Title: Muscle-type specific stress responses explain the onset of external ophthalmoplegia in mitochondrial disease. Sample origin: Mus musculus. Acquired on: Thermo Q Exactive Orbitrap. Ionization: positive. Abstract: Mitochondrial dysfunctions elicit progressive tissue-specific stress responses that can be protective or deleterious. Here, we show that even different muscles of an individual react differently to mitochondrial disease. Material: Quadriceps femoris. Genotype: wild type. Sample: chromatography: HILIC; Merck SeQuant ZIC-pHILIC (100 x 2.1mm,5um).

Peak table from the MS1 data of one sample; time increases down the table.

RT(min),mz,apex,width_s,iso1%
7.00,354.078,2.2e5,20,-
7.02,400.183,1.2e6,9,24
7.02,255.109,3.2e5,13,-
7.04,313.052,2.5e6,19,18
7.04,137.040,1.4e6,6,-
7.04,186.074,7.8e5,19,-
7.04,257.074,6.6e5,10,-
7.04,229.166,5.4e5,15,-
7.04,386.167,4.9e5,9,-
7.04,85.028,4.4e5,5,-
7.04,310.045,4.2e5,20,-
7.04,408.149,3.9e5,12,-
7.04,186.944,3.7e5,8,-
7.04,334.160,3.6e5,24,-
7.04,351.008,2.9e5,21,-
7.04,202.992,2.3e5,13,-
7.04,151.097,2.0e5,9,-
7.05,58.065,2.5e6,9,-
7.05,72.081,1.6e6,15,-
7.05,181.010,3.7e5,16,-
7.05,375.052,2.0e5,15,-
7.05,55.029,1.7e5,15,-
7.07,332.097,1.5e6,19,16
7.07,235.092,6.1e5,12,-
7.07,159.028,6.0e5,14,-
7.07,269.101,5.7e5,13,-
7.07,103.050,4.2e5,15,-
7.07,330.029,3.9e5,21,-
7.07,202.048,3.6e5,20,-
7.07,172.116,3.5e5,16,-
7.07,252.119,3.2e5,17,-
7.07,382.147,3.0e5,15,-
7.07,577.124,2.8e5,13,-
7.07,392.218,2.5e5,23,-
7.07,59.684,1.8e5,8,-
7.09,137.050,1.9e6,8,-
7.09,61.011,9.5e5,8,-
7.09,391.026,9.2e5,17,-
7.09,137.053,5.7e5,14,-
7.09,314.146,5.7e5,20,-
7.09,413.008,3.7e5,19,-
7.09,307.061,3.6e5,15,-
7.09,292.067,2.3e5,20,-
7.09,462.103,2.3e5,8,-
7.11,137.041,2.1e6,13,-
7.11,597.106,4.4e5,13,-
7.11,310.176,3.7e5,29,-
7.11,137.004,3.4e5,9,-
7.11,265.963,3.3e5,17,-
7.11,209.996,3.0e5,15,-
7.11,59.684,2.3e5,10,-
7.11,57.034,1.8e5,8,-
7.11,60.081,1.4e5,19,-
7.13,270.085,1.1e6,14,-
7.13,85.028,6.4e5,9,-
7.13,194.022,5.7e5,15,-
7.13,222.125,3.9e5,14,-
7.13,326.254,3.3e5,28,-
7.13,249.147,3.2e5,15,-
7.13,354.989,3.1e5,9,-
7.13,491.253,2.4e5,15,-
7.13,67.029,1.8e5,13,-
7.13,191.111,1.4e5,21,-
7.13,63.902,1.4e5,7,-
7.13,62.036,1.4e5,14,-
7.15,213.123,1.5e6,42,-
7.15,151.058,1.2e6,10,-
7.15,56.050,1.0e6,14,-
7.15,61.011,9.5e5,7,-
7.15,352.992,7.1e5,19,-
7.15,119.035,6.5e5,15,-
7.15,581.132,4.7e5,12,-
7.15,151.055,4.2e5,9,-
7.15,178.072,3.8e5,12,-
7.15,221.113,3.4e5,21,-
7.15,150.107,3.3e5,13,-
7.15,160.062,3.1e5,13,-
7.15,331.024,2.9e5,16,-
7.15,150.076,2.4e5,10,-
7.15,74.024,2.2e5,13,-
7.15,187.058,1.9e5,8,-
7.15,278.106,1.8e5,12,-
7.17,135.028,2.3e6,14,-
7.17,182.102,7.7e5,17,-
7.17,87.026,5.4e5,14,-
7.17,150.067,3.8e5,12,-
7.17,84.081,3.6e5,31,-
7.17,134.031,3.6e5,14,-
7.17,148.043,3.5e5,16,-
7.17,69.045,3.0e5,15,-
7.17,105.037,2.4e5,14,-
7.17,165.076,2.2e5,13,-
7.17,268.971,1.8e5,12,-
7.17,248.045,1.6e5,13,-
7.17,398.167,1.6e5,9,-
7.17,166.053,1.5e5,9,-
7.17,67.271,1.5e5,12,-
7.19,137.051,1.7e6,15,-
7.19,248.163,6.1e5,12,-
7.19,407.000,4.7e5,23,-
7.19,137.036,3.2e5,10,-
7.19,326.160,2.7e5,14,-
7.19,133.049,2.5e5,15,-
7.19,327.008,2.3e5,38,-
7.19,327.141,2.0e5,7,-
7.19,444.956,1.8e5,14,-
7.21,194.085,2.3e6,23,-
7.21,190.107,1.3e6,74,-
7.21,234.077,1.2e6,31,-
7.21,214.091,1.2e6,20,-
7.21,345.000,1.2e6,20,-
7.21,239.139,1.1e6,68,-
7.21,176.128,7.6e5,14,-
7.21,196.984,5.9e5,17,-
7.21,137.003,5.2e5,14,-
7.21,193.144,4.9e5,107,-
7.21,249.989,4.8e5,17,-
7.21,175.071,3.8e5,12,-
7.21,137.055,3.5e5,13,-
7.21,218.966,3.1e5,17,-
7.21,361.146,3.1e5,15,-
7.21,201.087,2.9e5,8,-
7.21,158.118,2.8e5,15,-
7.21,139.053,2.7e5,16,-
7.21,119.016,2.6e5,12,-
7.21,218.113,2.2e5,6,-
7.21,187.037,2.0e5,12,-
7.21,480.175,2.0e5,14,-
7.21,229.063,1.8e5,13,-
7.21,213.094,1.7e5,8,-
7.21,269.112,1.7e5,9,-
7.23,372.151,5.1e5,19,-
7.23,212.958,4.1e5,10,-
7.23,366.982,2.6e5,15,-
7.23,234.940,2.4e5,8,-
7.23,136.043,1.9e5,5,-
7.23,160.097,1.6e5,8,-
7.25,132.077,7.7e5,5,-
7.25,247.092,1.8e5,12,-
7.27,201.123,7.4e5,12,-
7.27,299.112,6.5e5,12,-
7.27,261.156,2.9e5,13,-
7.27,214.127,2.9e5,16,-
7.27,283.138,2.7e5,12,-
7.27,209.069,1.9e5,8,-
7.27,214.099,1.8e5,8,-
7.29,272.124,2.6e5,12,-
7.29,193.134,1.6e5,33,-
7.31,173.042,1.6e5,14,-
7.33,70.065,2.3e5,8,-
7.33,298.097,1.4e5,33,-
7.35,202.180,1.3e6,49,-
7.35,72.081,2.9e5,5,-
7.35,266.866,2.7e5,18,-
7.35,206.127,1.6e5,12,-
7.35,229.173,1.5e5,12,-
7.36,128.071,3.1e5,15,-
7.36,146.926,2.3e5,29,-
7.36,189.016,1.8e5,16,-
7.40,64.016,2.2e6,18,-
7.40,74.071,1.8e6,51,-
7.40,146.081,1.1e6,17,-
7.40,100.076,1.0e6,54,-
7.40,133.072,4.8e5,9,-
7.40,72.081,4.1e5,6,-
7.40,88.076,3.9e5,36,-
7.40,90.091,2.7e5,51,-
7.40,117.102,2.0e5,13,-
7.40,231.098,2.0e5,24,-
7.40,89.071,1.8e5,12,-
7.40,102.066,1.5e5,34,-
7.40,95.024,1.4e5,8,-
7.42,116.107,2.8e6,5,-
7.42,171.028,1.2e6,11,-
7.42,200.894,8.7e5,33,-
7.42,229.165,6.7e5,51,-
7.42,174.149,3.3e5,21,-
7.42,246.134,2.8e5,10,-
7.42,144.982,2.7e5,84,-
7.42,156.077,2.4e5,14,-
7.42,182.092,1.6e5,9,-
7.42,203.139,1.5e5,11,-
7.42,244.884,1.4e5,22,-
7.44,265.035,9.0e5,14,14
7.44,229.139,2.2e5,30,-
7.44,155.054,2.1e5,11,-
7.44,142.086,2.1e5,18,-
7.44,266.053,1.6e5,9,-
7.44,199.064,1.3e5,12,-
7.46,140.143,6.6e5,35,-
7.46,302.991,6.5e5,13,12
7.46,182.048,3.8e5,14,-
7.46,132.081,3.5e5,14,-
7.46,249.061,2.4e5,11,-
7.46,118.065,2.2e5,14,-
7.46,240.142,1.6e5,43,-
7.46,174.113,1.5e5,15,-
7.46,183.102,1.4e5,18,-
7.48,170.060,5.3e5,14,-
7.50,287.135,2.2e6,14,12
7.50,281.009,1.3e6,13,-
7.50,243.053,8.5e5,12,18
7.50,201.027,1.5e5,13,-
7.50,160.076,1.4e5,9,-
7.50,143.073,1.4e5,13,-
7.52,61.040,2.8e6,13,-
7.52,146.060,1.0e6,14,-
7.52,286.115,8.1e5,25,15
7.52,144.081,7.4e5,14,-
7.52,138.061,6.8e5,13,-
7.52,298.151,6.5e5,15,17
7.52,176.011,3.4e5,13,-
7.52,70.065,2.0e5,7,-
7.52,126.055,1.9e5,19,-
7.52,244.129,1.8e5,13,-
7.52,206.095,1.4e5,13,-
7.54,257.124,7.6e5,20,12
7.54,159.092,4.9e5,13,-
7.54,121.040,2.3e5,13,-
7.54,124.059,1.8e5,29,-
7.54,284.838,1.6e5,35,-
7.54,140.047,1.4e5,14,-
7.56,318.965,4.3e5,16,-
7.56,314.920,2.2e5,9,-
7.56,283.007,1.9e5,14,-
7.56,282.012,1.6e5,15,-
7.56,202.892,1.3e5,27,-
7.58,239.008,1.1e6,12,-
7.58,276.964,8.9e5,11,-
7.58,223.034,5.6e5,13,-
7.58,260.990,5.0e5,11,-
7.58,147.076,3.0e5,14,-
7.58,162.076,2.6e5,15,-
7.58,278.962,1.6e5,12,-
7.58,245.161,1.5e5,15,-
7.60,69.045,3.0e5,34,-
7.60,336.159,2.9e5,47,-
7.60,261.145,2.6e5,13,-
7.60,236.149,1.8e5,15,-
7.62,229.170,2.5e5,42,-
7.62,222.149,1.6e5,26,-
7.62,209.154,1.5e5,34,-
7.62,146.980,1.4e5,49,-
7.64,116.103,4.3e5,5,-
7.64,80.954,3.8e5,33,-
7.64,116.101,2.8e5,6,-
7.64,161.905,1.3e5,37,-
7.66,255.145,1.2e6,20,-
7.66,205.118,3.3e5,14,-
7.66,246.095,3.2e5,18,-
7.66,116.140,1.9e5,14,-
7.66,384.215,1.4e5,15,-
7.68,116.110,6.2e5,15,11
7.68,282.840,5.3e5,39,-
7.68,300.025,2.4e5,16,-
7.70,116.103,6.9e5,13,-
7.70,176.867,2.0e5,8,-
7.70,339.213,1.6e5,15,-
7.70,326.642,1.3e5,11,50
7.70,194.048,1.3e5,18,-
7.72,338.806,1.7e5,28,-
7.72,256.148,1.5e5,22,-
7.73,262.069,2.8e6,19,8
7.73,224.128,2.4e6,37,14
7.73,99.081,2.2e6,18,7
7.73,162.900,1.8e6,49,-
7.73,112.051,1.2e6,5,-
7.73,59.061,9.7e5,60,-
7.73,220.118,5.5e5,14,-
7.73,162.113,5.4e5,30,-
7.73,188.092,4.0e5,15,-
7.73,178.084,2.6e5,6,-
7.73,305.064,2.6e5,12,-
7.73,180.087,2.1e5,11,-
7.73,176.103,1.5e5,12,-
7.73,207.106,1.4e5,12,-
7.75,84.911,8.4e5,30,-
7.75,284.134,7.6e5,12,-
7.75,72.081,3.6e5,21,-
7.75,204.134,2.8e5,18,-
7.75,262.856,1.9e5,37,-
7.75,175.072,1.5e5,13,-
7.77,260.858,5.0e5,61,-
7.77,258.108,2.0e5,15,-
7.79,177.087,8.7e5,21,-
7.79,117.104,2.6e5,18,-
7.79,295.129,2.3e5,15,-
7.79,373.172,1.8e5,18,-
7.81,300.192,4.3e5,23,-
7.81,86.909,3.1e5,44,-
7.81,228.069,2.4e5,14,-
7.83,74.097,2.6e6,3,-
7.83,218.866,4.8e5,48,-
7.83,129.102,4.0e5,12,-
7.83,188.128,3.4e5,15,-
7.83,70.065,2.7e5,15,-
7.83,252.999,2.4e5,18,-
7.83,359.193,2.3e5,9,-
7.83,337.187,1.8e5,25,-
7.83,136.062,1.8e5,7,-
7.85,266.908,1.9e6,12,6
7.85,320.005,1.3e6,13,11
7.85,367.144,8.8e5,13,-
7.85,487.178,6.3e5,11,23
7.85,250.935,5.1e5,11,-
7.85,304.031,3.3e5,9,-
7.87,148.097,1.9e6,13,6
7.87,190.997,4.5e5,11,-
7.87,153.041,4.0e5,11,-
7.87,266.075,3.6e5,13,-
7.87,212.979,3.5e5,11,-
7.87,215.139,3.4e5,13,-
7.87,212.852,2.4e5,58,-
7.87,227.043,2.1e5,11,-
7.87,189.124,1.9e5,12,-
7.87,104.066,1.9e5,9,-
7.87,104.076,1.4e5,8,-
7.89,105.074,2.4e6,9,7
7.89,61.040,2.1e6,11,-
7.89,216.868,2.0e6,53,-
7.89,173.092,1.9e6,15,9
7.89,138.920,1.5e6,18,-
7.89,134.118,1.4e6,32,-
7.89,228.953,1.2e6,12,7
7.89,84.911,8.4e5,29,-
7.89,127.050,6.9e5,9,-
7.89,229.167,6.2e5,36,-
7.89,194.118,5.3e5,110,-
7.89,178.107,5.1e5,12,-
7.89,104.074,4.8e5,5,-
7.89,88.076,3.8e5,22,-
7.89,86.060,3.4e5,27,-
7.89,138.066,3.3e5,42,-
7.89,200.103,2.9e5,15,-
7.89,217.107,2.8e5,65,-
7.89,246.079,2.3e5,14,-
7.89,229.139,2.3e5,12,-
7.89,265.138,2.1e5,16,-
7.89,419.961,2.1e5,12,-
7.89,176.864,1.8e5,9,-
7.89,104.107,1.7e5,16,-
7.89,230.922,1.6e5,13,-
7.89,205.101,1.6e5,7,-
7.89,215.043,1.5e5,16,-
7.89,104.042,1.4e5,6,-
7.89,56.013,1.4e5,58,-
7.91,218.114,1.1e6,14,-
7.91,140.878,3.0e5,58,-
7.91,157.026,2.7e5,11,-
7.91,155.010,2.4e5,12,-
7.91,368.147,1.6e5,13,-
7.93,319.109,2.9e5,11,-
7.93,160.043,1.4e5,12,-
7.95,176.882,3.9e5,20,-
7.95,201.087,1.6e5,14,-
7.97,281.153,1.1e6,12,13
7.97,232.938,3.1e5,12,-
7.97,94.926,2.5e5,14,-
7.97,260.053,2.3e5,16,-
7.97,253.130,1.5e5,19,-
7.97,176.888,1.4e5,8,-
7.97,212.105,1.4e5,13,-
7.99,285.156,6.2e5,13,22
7.99,256.070,2.6e5,15,-
7.99,186.185,2.3e5,35,-
7.99,119.083,1.4e5,16,-
8.01,143.082,7.4e5,6,-
8.01,118.081,4.5e5,14,-
8.01,302.980,2.3e5,12,-
8.01,118.051,1.3e5,6,-
8.03,320.989,2.9e5,8,-
8.03,297.156,2.9e5,19,-
8.03,198.043,2.2e5,23,-
8.03,204.087,2.2e5,19,-
8.03,142.875,1.6e5,18,-
8.03,358.945,1.3e5,9,-
8.05,322.858,2.2e5,43,-
8.05,393.910,2.0e5,12,-
8.05,356.778,1.5e5,53,-
8.07,78.956,2.1e6,15,-
8.07,138.919,1.7e6,9,-
8.07,159.113,6.1e5,11,-
8.07,193.998,5.6e5,11,-
8.07,176.867,5.2e5,23,-
8.07,233.991,4.8e5,11,-
8.07,147.047,3.4e5,12,-
8.07,96.081,2.6e5,12,-
8.07,251.963,2.5e5,11,-
8.07,80.050,1.6e5,9,-
8.07,422.814,1.4e5,41,-
8.07,356.218,1.4e5,9,-
8.09,176.128,9.9e5,23,12
8.09,249.964,8.9e5,12,-
8.09,164.074,5.3e5,12,-
8.09,55.055,4.3e5,7,-
8.09,331.910,3.7e5,11,-
8.09,293.954,2.8e5,11,-
8.09,211.119,2.4e5,18,-
8.09,196.097,2.1e5,12,-
8.09,265.024,1.8e5,12,-
